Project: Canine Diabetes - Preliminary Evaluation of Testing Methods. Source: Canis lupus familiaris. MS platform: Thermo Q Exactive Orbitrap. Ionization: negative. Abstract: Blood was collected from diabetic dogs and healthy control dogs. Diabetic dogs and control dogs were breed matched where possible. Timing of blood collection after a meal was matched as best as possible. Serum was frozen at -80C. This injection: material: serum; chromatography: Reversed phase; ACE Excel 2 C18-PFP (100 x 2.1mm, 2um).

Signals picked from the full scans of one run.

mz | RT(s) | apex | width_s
411.0950 | 45 | 1.4e6 | 2
126.9872 | 45 | 1.1e6 | 3
78.9182 | 45 | 3.9e6 | 3
275.0218 | 45 | 9.6e5 | 1
353.0898 | 45 | 8.6e5 | 2
555.1547 | 45 | 7.9e5 | 1
163.0182 | 45 | 7.8e5 | 1
243.0253 | 45 | 7.3e5 | 2
292.0720 | 45 | 1.7e6 | 2
91.0033 | 45 | 1.0e6 | 2
195.9922 | 45 | 8.1e5 | 3
277.0368 | 46 | 1.4e7 | 2
276.0405 | 46 | 3.9e6 | 2
132.9951 | 46 | 3.6e6 | 2
295.0475 | 46 | 3.3e6 | 2
131.9986 | 46 | 8.6e5 | 2
294.0516 | 46 | 8.6e5 | 2
146.0459 | 46 | 5.4e6 | 2
165.0405 | 46 | 3.8e6 | 4
269.0511 | 46 | 1.5e6 | 4
204.9796 | 46 | 8.8e5 | 1
323.0788 | 46 | 1.7e7 | 2
322.0824 | 46 | 4.5e6 | 2
163.0248 | 46 | 4.1e6 | 4
239.1147 | 46 | 3.4e6 | 2
257.0543 | 46 | 2.4e6 | 3
189.0212 | 46 | 1.1e7 | 1
233.0108 | 46 | 2.9e6 | 2
188.0249 | 46 | 2.8e6 | 2
199.9692 | 46 | 1.9e6 | 4
344.1019 | 46 | 1.0e6 | 2
138.9707 | 46 | 8.4e5 | 3
279.0526 | 47 | 1.0e7 | 2
278.0562 | 47 | 2.2e6 | 2
235.0627 | 47 | 2.1e6 | 1
185.0220 | 47 | 9.0e5 | 3
232.0146 | 47 | 7.5e5 | 2
174.0883 | 47 | 2.0e7 | 2
164.0387 | 47 | 1.5e7 | 2
200.0154 | 47 | 2.4e6 | 2
221.9972 | 47 | 8.6e5 | 2
179.0198 | 47 | 7.5e5 | 3
210.0651 | 47 | 4.8e6 | 2
131.0826 | 47 | 2.8e6 | 2
232.0468 | 47 | 2.5e6 | 2
315.0930 | 47 | 1.0e6 | 2
126.9051 | 47 | 4.2e6 | 2
192.9886 | 47 | 1.6e6 | 2
75.0081 | 47 | 1.2e6 | 2
135.0299 | 47 | 8.9e7 | 3
162.8390 | 48 | 1.7e6 | 3
197.8079 | 48 | 4.3e6 | 2
195.8109 | 48 | 3.3e6 | 2
160.8420 | 48 | 1.7e6 | 3
146.9467 | 48 | 1.8e6 | 4
193.0133 | 48 | 1.1e7 | 2
152.0484 | 48 | 5.5e6 | 2
157.0366 | 48 | 7.0e7 | 2
200.9652 | 48 | 4.0e6 | 26
158.0336 | 48 | 9.9e5 | 2
247.0317 | 48 | 9.1e5 | 2
206.0669 | 48 | 7.9e5 | 3
114.0308 | 49 | 1.4e6 | 2
152.0023 | 49 | 5.0e6 | 3
162.0771 | 49 | 1.4e6 | 2
129.0194 | 49 | 2.5e6 | 8
174.0458 | 49 | 8.9e5 | 2
199.0378 | 49 | 3.3e7 | 3
207.0145 | 49 | 7.4e6 | 3
191.0197 | 49 | 3.6e6 | 4
207.0508 | 49 | 2.7e6 | 3
228.9963 | 49 | 1.3e6 | 3
282.0828 | 49 | 7.9e5 | 2
209.0665 | 50 | 1.6e7 | 3
180.0336 | 51 | 1.4e7 | 2
110.9756 | 51 | 5.8e6 | 2
132.0303 | 51 | 2.5e6 | 3
216.0101 | 51 | 1.4e6 | 2
237.9921 | 51 | 1.1e6 | 2
105.0191 | 51 | 2.5e6 | 3
149.0455 | 51 | 5.4e6 | 3
187.0472 | 52 | 2.3e6 | 3
277.0420 | 52 | 7.9e5 | 2
223.0239 | 52 | 7.6e5 | 2
220.9394 | 52 | 2.2e6 | 4
269.0543 | 52 | 1.1e6 | 2
75.0082 | 52 | 9.8e5 | 6
118.9986 | 52 | 1.1e6 | 11
130.0622 | 54 | 3.1e6 | 2
88.0401 | 54 | 1.0e6 | 2
274.1044 | 54 | 9.1e5 | 3
110.9699 | 55 | 1.8e6 | 26
188.1040 | 55 | 1.1e6 | 3
103.0034 | 55 | 1.2e6 | 3
157.0366 | 55 | 4.2e6 | 2
132.0303 | 55 | 9.0e5 | 2
277.0424 | 55 | 8.9e5 | 2
340.0882 | 56 | 3.3e6 | 3
196.0745 | 57 | 2.4e6 | 3
206.1032 | 57 | 7.5e6 | 3
146.0823 | 57 | 2.8e6 | 3
250.0930 | 57 | 4.8e6 | 3
119.0350 | 57 | 1.1e7 | 4
166.0179 | 57 | 4.5e6 | 3
173.0930 | 58 | 3.8e6 | 3
196.0284 | 59 | 8.7e5 | 2
144.0302 | 63 | 1.4e6 | 4
133.0143 | 63 | 7.4e6 | 3
146.0459 | 64 | 1.3e6 | 4
173.0566 | 65 | 1.1e6 | 4
124.9914 | 65 | 1.3e7 | 3
174.9560 | 66 | 1.4e6 | 15
160.8420 | 67 | 1.4e6 | 4
220.9394 | 67 | 3.1e6 | 5
116.0717 | 67 | 7.6e5 | 3
112.9855 | 68 | 2.1e7 | 3
119.0350 | 68 | 9.8e6 | 2
169.0618 | 70 | 9.2e5 | 2
116.0352 | 71 | 1.8e6 | 3
201.0015 | 71 | 1.5e6 | 5
146.9830 | 71 | 9.2e5 | 6
263.0082 | 73 | 1.3e6 | 5
201.0379 | 73 | 6.5e6 | 5
146.0822 | 73 | 2.7e6 | 2
157.0117 | 73 | 2.1e6 | 6
179.0560 | 73 | 9.0e5 | 4
89.9909 | 73 | 1.3e6 | 28
89.0238 | 73 | 4.4e8 | 4
133.0142 | 73 | 1.8e7 | 2
187.0417 | 73 | 1.1e7 | 4
87.0085 | 73 | 4.6e6 | 4
186.0454 | 73 | 2.7e6 | 4
177.0403 | 73 | 1.3e6 | 1
149.0090 | 73 | 1.3e6 | 2
131.0461 | 73 | 2.0e6 | 2
88.9876 | 73 | 7.1e7 | 326
154.0621 | 73 | 6.7e6 | 2
178.0542 | 75 | 2.5e6 | 2
187.1086 | 75 | 8.8e5 | 3
187.0723 | 77 | 3.2e6 | 3
254.9815 | 77 | 4.4e6 | 3
178.0542 | 79 | 2.2e6 | 3
148.0438 | 84 | 3.2e6 | 3
243.0620 | 85 | 4.2e6 | 4
333.0574 | 85 | 1.0e6 | 3
174.0407 | 85 | 8.2e5 | 4
147.0299 | 91 | 8.1e5 | 4
362.0840 | 93 | 5.1e6 | 3
272.0887 | 93 | 9.4e6 | 3
318.0940 | 93 | 8.2e6 | 3
308.0654 | 93 | 2.6e6 | 3
370.0551 | 93 | 7.3e5 | 3
173.9865 | 96 | 2.4e6 | 3
129.0194 | 97 | 2.4e6 | 5
160.0614 | 103 | 9.0e5 | 4
196.0226 | 107 | 8.7e5 | 4
128.0353 | 107 | 2.6e7 | 4
167.0209 | 108 | 1.2e7 | 3
257.0162 | 108 | 2.1e6 | 3
96.9598 | 108 | 4.9e6 | 27
292.0785 | 109 | 1.6e6 | 3
130.0509 | 109 | 3.1e6 | 5
191.0197 | 113 | 5.2e6 | 4
153.0669 | 118 | 1.1e6 | 4
89.0237 | 119 | 1.1e6 | 6
135.0313 | 119 | 6.3e6 | 3
161.0091 | 121 | 8.3e5 | 5
117.0192 | 122 | 1.7e6 | 5
139.0070 | 125 | 1.1e7 | 15
89.0237 | 126 | 8.6e5 | 21
103.0398 | 126 | 5.0e6 | 3
171.0274 | 126 | 7.3e5 | 3
302.0991 | 127 | 6.9e6 | 3
256.0938 | 127 | 4.1e6 | 3
292.0705 | 127 | 1.3e6 | 3
396.1079 | 127 | 8.7e5 | 3
346.0889 | 127 | 3.7e6 | 3
183.9998 | 128 | 8.9e5 | 4
130.0510 | 132 | 2.5e6 | 4
117.0193 | 136 | 1.1e7 | 4
103.0398 | 139 | 2.8e7 | 4
171.0274 | 139 | 1.4e6 | 4
147.0299 | 139 | 7.9e5 | 4
151.0260 | 147 | 5.7e6 | 5
220.9393 | 149 | 3.1e6 | 11
189.0404 | 149 | 1.6e6 | 4
233.0123 | 151 | 1.9e6 | 9
302.0992 | 172 | 1.2e6 | 4
256.0938 | 172 | 8.7e5 | 4
167.0349 | 181 | 1.8e6 | 4
116.9829 | 201 | 7.4e6 | 283
180.0665 | 202 | 3.1e6 | 4
306.9254 | 231 | 1.2e6 | 294
117.0556 | 243 | 1.7e6 | 5
188.9862 | 244 | 3.3e6 | 16
89.9909 | 299 | 1.4e6 | 298
156.9753 | 302 | 8.8e5 | 292
220.0647 | 335 | 1.3e6 | 8
312.0949 | 339 | 1.0e6 | 6
220.0648 | 349 | 2.1e6 | 5
153.0227 | 356 | 2.0e6 | 12
117.0557 | 357 | 6.5e6 | 5
267.0734 | 366 | 2.4e7 | 2
357.0687 | 366 | 3.7e6 | 2
535.1541 | 366 | 1.6e6 | 2
303.0501 | 366 | 1.4e6 | 2
335.0609 | 366 | 1.3e6 | 3
100.0038 | 374 | 1.8e6 | 69
282.0843 | 374 | 2.9e6 | 2
72.9925 | 374 | 8.4e5 | 58
164.0718 | 374 | 6.1e6 | 4
232.0590 | 374 | 1.1e6 | 4
372.0796 | 374 | 7.3e5 | 2
220.9394 | 374 | 2.1e6 | 6
218.9968 | 375 | 1.5e7 | 5
220.0002 | 376 | 1.1e6 | 5
85.0040 | 380 | 1.5e6 | 115
300.0836 | 382 | 5.2e6 | 2
290.0549 | 382 | 8.4e5 | 2
210.0771 | 384 | 7.3e5 | 2
253.0829 | 389 | 7.9e5 | 3
207.0774 | 390 | 1.9e6 | 2
190.0510 | 390 | 7.8e5 | 2
88.0037 | 393 | 8.9e5 | 98
218.1033 | 398 | 5.3e6 | 2
144.0666 | 405 | 8.1e5 | 3
218.9968 | 409 | 2.3e6 | 3
248.0233 | 410 | 8.2e5 | 2
261.1342 | 412 | 2.0e6 | 4
175.0611 | 412 | 1.4e6 | 5
129.0558 | 412 | 6.9e6 | 5
380.1562 | 413 | 1.3e6 | 2
249.0628 | 413 | 9.5e5 | 2
233.0124 | 413 | 9.0e5 | 2
188.9863 | 422 | 1.0e6 | 7
83.0246 | 423 | 1.1e6 | 110
145.0507 | 423 | 1.2e6 | 2
208.0615 | 425 | 8.7e6 | 2
276.0488 | 425 | 7.8e5 | 2
158.0823 | 426 | 2.0e6 | 2
233.0124 | 427 | 1.1e6 | 3
253.1193 | 431 | 3.2e6 | 2
234.0805 | 431 | 3.6e6 | 2
233.0124 | 432 | 2.2e6 | 3
313.0565 | 434 | 1.1e6 | 2
217.0175 | 435 | 1.8e7 | 2
285.0050 | 435 | 8.7e5 | 2
134.8655 | 436 | 1.2e6 | 10
132.8679 | 436 | 1.2e6 | 13
259.1297 | 440 | 9.3e5 | 2
216.9811 | 441 | 8.3e5 | 3
172.9913 | 443 | 1.3e7 | 5
238.0179 | 445 | 3.6e6 | 2
96.9598 | 445 | 1.3e6 | 2
160.8421 | 445 | 9.8e5 | 3
129.0558 | 446 | 1.9e7 | 5
261.1342 | 446 | 2.0e6 | 4
175.0611 | 446 | 1.4e6 | 6
197.0431 | 446 | 1.0e6 | 5
217.0175 | 446 | 9.3e5 | 4
131.0713 | 446 | 9.2e5 | 3
203.9971 | 448 | 8.8e5 | 3
181.0506 | 449 | 1.3e7 | 2
249.0379 | 449 | 1.0e6 | 2
227.1037 | 451 | 2.2e6 | 2
230.9967 | 452 | 1.2e6 | 3
174.0560 | 454 | 2.0e6 | 3
174.9560 | 454 | 3.9e6 | 79
131.0714 | 456 | 1.1e6 | 2
227.1038 | 457 | 6.3e6 | 2
246.9917 | 457 | 1.1e6 | 4
259.9691 | 457 | 2.2e6 | 2
291.0544 | 457 | 9.5e5 | 2
206.1012 | 457 | 6.8e6 | 2
230.1032 | 457 | 2.0e6 | 2
410.1913 | 457 | 1.8e6 | 2
239.0593 | 457 | 7.7e5 | 2
203.0827 | 458 | 8.2e7 | 2
407.1724 | 458 | 1.0e7 | 2
271.0699 | 458 | 7.4e6 | 3
429.1543 | 458 | 3.7e6 | 2
249.0879 | 458 | 1.4e6 | 2
491.1251 | 458 | 8.9e5 | 3
333.0405 | 458 | 8.1e5 | 4
216.9811 | 458 | 1.5e6 | 2
312.0725 | 459 | 1.5e6 | 2
238.0179 | 459 | 1.7e6 | 2
372.0935 | 460 | 1.4e6 | 2
188.0353 | 461 | 1.2e7 | 3
144.0454 | 461 | 1.2e6 | 3
223.1088 | 462 | 2.6e6 | 2
212.0023 | 465 | 4.5e6 | 3
200.9863 | 468 | 1.3e6 | 3
131.0714 | 468 | 1.3e6 | 3
167.0383 | 469 | 9.1e6 | 3
203.0019 | 469 | 2.6e6 | 3
305.0335 | 470 | 2.0e6 | 2
158.0823 | 473 | 9.0e5 | 2
229.9585 | 475 | 1.9e6 | 3
206.0457 | 475 | 3.9e6 | 2
137.0244 | 475 | 1.6e6 | 2
261.0072 | 477 | 1.3e6 | 3
261.0878 | 479 | 1.6e6 | 3
131.0714 | 479 | 9.2e6 | 2
218.9968 | 481 | 1.1e6 | 3
275.0231 | 482 | 5.7e6 | 3
172.0980 | 483 | 4.8e6 | 2
165.0193 | 483 | 1.0e6 | 3
158.0822 | 486 | 3.7e6 | 2
218.1012 | 486 | 8.9e5 | 2
215.0826 | 487 | 9.9e6 | 2
203.0020 | 487 | 3.4e6 | 2
283.0696 | 487 | 1.3e6 | 2
242.9966 | 489 | 1.0e6 | 4
215.0019 | 490 | 3.4e6 | 4
240.0852 | 494 | 1.5e6 | 2
186.1135 | 494 | 1.5e6 | 2
172.0979 | 494 | 3.5e7 | 2
130.0873 | 494 | 9.6e5 | 2
273.0073 | 495 | 2.3e6 | 3
446.9938 | 495 | 1.2e6 | 3
212.0023 | 495 | 8.4e7 | 3
231.0331 | 495 | 3.2e7 | 3
160.8422 | 495 | 9.2e6 | 3
279.9895 | 495 | 2.6e6 | 5
79.9565 | 495 | 1.2e6 | 3
164.8361 | 495 | 2.6e6 | 3
197.8079 | 495 | 8.0e5 | 1
299.0205 | 495 | 8.4e5 | 4
466.0246 | 495 | 7.7e5 | 4
192.0667 | 496 | 1.4e7 | 2
260.0539 | 496 | 8.6e5 | 2
245.0123 | 501 | 3.5e6 | 3
190.0510 | 507 | 4.3e6 | 2
243.9742 | 507 | 1.2e6 | 3
204.0698 | 507 | 2.8e7 | 2
272.0573 | 507 | 1.9e6 | 2
279.0178 | 508 | 1.8e6 | 3
230.0127 | 508 | 1.2e6 | 3
268.0648 | 509 | 1.1e7 | 3
165.0556 | 510 | 3.9e6 | 2
232.0825 | 511 | 5.0e7 | 2
158.0095 | 511 | 7.1e6 | 2
300.0700 | 511 | 2.2e6 | 2
160.8421 | 511 | 2.1e6 | 3
121.0296 | 513 | 1.2e6 | 2
151.0400 | 513 | 2.3e6 | 2
212.0023 | 513 | 2.2e6 | 4
173.0819 | 514 | 3.5e6 | 2
212.9791 | 515 | 8.7e5 | 6
168.9894 | 515 | 8.6e5 | 6
344.8933 | 516 | 8.9e5 | 4
249.0879 | 516 | 9.0e5 | 2
209.0455 | 518 | 9.0e5 | 2
187.0070 | 520 | 1.0e7 | 4
192.0665 | 520 | 1.3e6 | 2
226.0178 | 523 | 1.0e6 | 4
165.0556 | 524 | 9.6e6 | 2
171.0663 | 525 | 1.2e6 | 4
201.0226 | 525 | 7.2e7 | 3
269.0098 | 525 | 2.7e6 | 4
160.8421 | 525 | 1.5e6 | 3
96.9594 | 526 | 8.0e5 | 4
425.0345 | 526 | 7.4e5 | 2
330.9804 | 526 | 7.3e5 | 4
206.0819 | 527 | 3.5e6 | 2
230.9966 | 528 | 7.1e6 | 4
231.0773 | 532 | 5.9e6 | 2
153.0193 | 535 | 3.2e6 | 7
163.0401 | 536 | 1.1e6 | 2
165.0556 | 537 | 1.6e6 | 2
176.0716 | 544 | 8.8e6 | 2
244.0589 | 544 | 9.6e5 | 2
231.0774 | 549 | 1.2e6 | 2
212.0023 | 550 | 2.0e6 | 5
164.0354 | 551 | 1.0e6 | 2
514.2843 | 551 | 7.5e5 | 7
387.1660 | 552 | 8.9e5 | 2
245.0929 | 552 | 3.3e6 | 2
308.0209 | 553 | 9.9e5 | 4
240.0335 | 553 | 1.4e7 | 4
350.1508 | 553 | 2.0e6 | 2
187.0975 | 554 | 9.0e6 | 2
209.0794 | 554 | 7.9e5 | 2
204.0665 | 554 | 1.4e7 | 2
272.0539 | 555 | 1.2e6 | 2
218.9789 | 555 | 1.5e6 | 4
512.2684 | 555 | 8.7e5 | 2
145.0870 | 557 | 1.2e6 | 3
215.0019 | 557 | 4.2e6 | 7
232.9946 | 558 | 1.3e6 | 4
206.9523 | 559 | 7.0e6 | 4
218.0854 | 561 | 6.4e6 | 2
279.0330 | 561 | 1.5e6 | 3
199.0070 | 563 | 9.5e7 | 5
229.0173 | 563 | 8.3e6 | 4
119.0497 | 563 | 2.3e6 | 5
266.9943 | 563 | 2.0e6 | 5
421.0032 | 563 | 8.9e5 | 4
328.9648 | 563 | 7.4e5 | 4
